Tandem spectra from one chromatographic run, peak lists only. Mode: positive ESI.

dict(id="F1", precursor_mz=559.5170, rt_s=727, mass_to_charge=np.array([90.9765, 130.0183, 130.9698, 135.0070, 158.9621, 160.0345, 162.0557, 172.0332, 200.9478, 202.0426, 216.9210, 226.9468, 266.2183, 280.2583, 283.2547, 300.1097, 308.1525, 315.0125, 440.2336, 443.4051, 457.2712, 480.9677, 491.2411, 515.3196, 517.3408, 549.0657, 557.4702, 559.5183]), int=np.array([15, 12, 11, 11, 11, 14, 12, 11, 12, 13, 13, 12, 16, 14, 14, 12, 12, 17, 12, 16, 14, 14, 14, 22, 23, 12, 12, 100]))

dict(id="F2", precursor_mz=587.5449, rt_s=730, mass_to_charge=np.array([90.9766, 130.1605, 132.9857, 135.0023, 158.9655, 168.1332, 179.8687, 213.0029, 216.9230, 226.9507, 254.9792, 256.9097, 283.0793, 300.8042, 309.9122, 358.0613, 371.0263, 380.2654, 384.0544, 427.2744, 496.7570, 523.2555, 531.3764, 565.8748, 584.3668, 584.6071, 585.5277, 587.5455]), int=np.array([15, 10, 17, 16, 15, 11, 11, 10, 10, 13, 15, 11, 15, 12, 11, 10, 12, 11, 12, 11, 12, 11, 17, 14, 10, 15, 13, 100]))

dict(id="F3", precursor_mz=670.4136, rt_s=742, mass_to_charge=np.array([135.0054, 175.1395, 200.1230, 226.9547, 228.9623, 235.1641, 265.8585, 270.9797, 284.2628, 298.0334, 300.9783, 311.0068, 311.3001, 368.9942, 397.1292, 452.2310, 482.0497, 534.9414, 553.9258, 558.7694, 601.5056, 604.9966, 626.4335, 636.9857, 666.0639, 668.5031, 668.6257, 670.4040]), int=np.array([21, 26, 27, 26, 26, 24, 20, 29, 20, 18, 18, 20, 20, 19, 18, 22, 21, 19, 18, 18, 19, 19, 18, 19, 25, 19, 48, 100]))

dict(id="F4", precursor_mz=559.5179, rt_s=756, mass_to_charge=np.array([90.9866, 125.0191, 135.0043, 158.9729, 163.0509, 176.0704, 184.9787, 196.9992, 216.9194, 226.9494, 243.2928, 259.0179, 270.9762, 286.8420, 288.0756, 307.2244, 326.0266, 443.6973, 444.2125, 458.3507, 489.9369, 515.3142, 516.3155, 534.9493, 555.6475, 557.2748, 557.4915, 559.5177]), int=np.array([11, 8, 21, 9, 9, 20, 9, 8, 17, 9, 13, 9, 11, 8, 8, 9, 10, 11, 8, 10, 10, 22, 12, 10, 9, 9, 8, 100]))

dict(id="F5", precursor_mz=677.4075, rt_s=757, mass_to_charge=np.array([132.1073, 135.0022, 198.9628, 209.1279, 243.1192, 243.2773, 268.9949, 269.9936, 283.2676, 287.1519, 311.0026, 320.8534, 326.7808, 358.3899, 379.8288, 391.9891, 472.1098, 525.5835, 529.7618, 550.9761, 554.3925, 607.3836, 621.4813, 631.9819, 640.4055, 653.4402, 675.4373, 677.4092]), int=np.array([13, 32, 12, 12, 12, 12, 14, 14, 16, 15, 14, 12, 13, 12, 13, 13, 12, 14, 14, 12, 13, 12, 12, 16, 12, 14, 12, 100]))

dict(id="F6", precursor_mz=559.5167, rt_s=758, mass_to_charge=np.array([90.9731, 104.8965, 111.0955, 135.0029, 150.9753, 158.9645, 160.1070, 162.9983, 176.0616, 177.0938, 190.9717, 199.1309, 226.0262, 229.9944, 285.1306, 288.0720, 298.9701, 321.1451, 322.8752, 356.0638, 423.7433, 470.3617, 515.3224, 529.4365, 536.8633, 557.3353, 557.5136, 559.5164]), int=np.array([12, 14, 16, 37, 15, 11, 12, 12, 30, 17, 12, 16, 12, 12, 13, 11, 12, 12, 13, 11, 12, 12, 28, 14, 12, 12, 16, 100]))

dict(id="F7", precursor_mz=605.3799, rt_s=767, mass_to_charge=np.array([143.0166, 168.0355, 242.2826, 332.2761, 369.1950, 371.0729, 381.0339, 400.2455, 402.4438, 405.1522, 457.3205, 528.7273, 537.0793, 537.1807, 537.3925, 537.4625, 538.4014, 539.3989, 539.4776, 544.0027, 562.0942, 585.5745, 586.5178, 595.1470, 602.4057, 603.3132, 603.4127, 605.3867]), int=np.array([10, 11, 9, 7, 6, 6, 6, 8, 5, 5, 6, 10, 6, 6, 100, 14, 25, 18, 8, 6, 10, 7, 8, 6, 7, 8, 21, 11]))

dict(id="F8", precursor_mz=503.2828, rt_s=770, mass_to_charge=np.array([137.1307, 186.0755, 230.0854, 264.2238, 285.1413, 311.2098, 321.1885, 338.3379, 339.1721, 385.2258, 399.2284, 437.1854, 450.2837, 455.2072, 457.2797, 458.2775, 458.3087, 459.2156, 459.2906, 459.4883, 467.5085, 500.3145, 500.5547, 501.3022, 501.3732, 503.2807]), int=np.array([11, 8, 7, 12, 8, 7, 7, 5, 7, 8, 10, 14, 11, 7, 40, 8, 10, 14, 9, 7, 8, 13, 9, 8, 8, 100]))

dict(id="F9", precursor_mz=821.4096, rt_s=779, mass_to_charge=np.array([87.0461, 155.1133, 156.0754, 156.1384, 158.1010, 158.1212, 158.9996, 160.0114, 161.0769, 162.0750, 162.1037, 206.1287, 226.9477, 315.0082, 495.2619, 505.5788, 535.0455, 539.4182, 622.3831, 660.2413, 666.0670, 684.3058, 685.4327, 686.4371, 687.4423, 688.4512, 786.5484, 817.4937]), int=np.array([4, 4, 5, 7, 8, 6, 6, 4, 6, 5, 6, 7, 5, 5, 5, 6, 4, 4, 5, 5, 5, 5, 100, 44, 12, 14, 5, 5]))

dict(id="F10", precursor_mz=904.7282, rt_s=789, mass_to_charge=np.array([88.0486, 124.0885, 200.9557, 207.8962, 226.9500, 239.2015, 241.1056, 241.1761, 242.1829, 242.2821, 243.0849, 243.1636, 243.2832, 244.2866, 244.8610, 246.1568, 352.9143, 413.1342, 429.2857, 498.8988, 499.1315, 532.8589, 609.4474, 643.5883, 663.4542, 664.4559, 702.8568, 904.7321]), int=np.array([8, 14, 7, 7, 10, 7, 8, 7, 8, 100, 7, 8, 17, 10, 7, 9, 9, 7, 8, 11, 7, 7, 8, 7, 30, 13, 8, 12]))

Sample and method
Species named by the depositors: Homo sapiens
Mass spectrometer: maXis
Preparation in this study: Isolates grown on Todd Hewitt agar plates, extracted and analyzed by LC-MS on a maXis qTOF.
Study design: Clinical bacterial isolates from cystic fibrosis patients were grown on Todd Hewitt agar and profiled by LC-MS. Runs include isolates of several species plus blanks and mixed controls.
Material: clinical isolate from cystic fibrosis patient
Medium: Todd Hewitt agar
Title: CF Strains Todd Hewitt Agar
Repository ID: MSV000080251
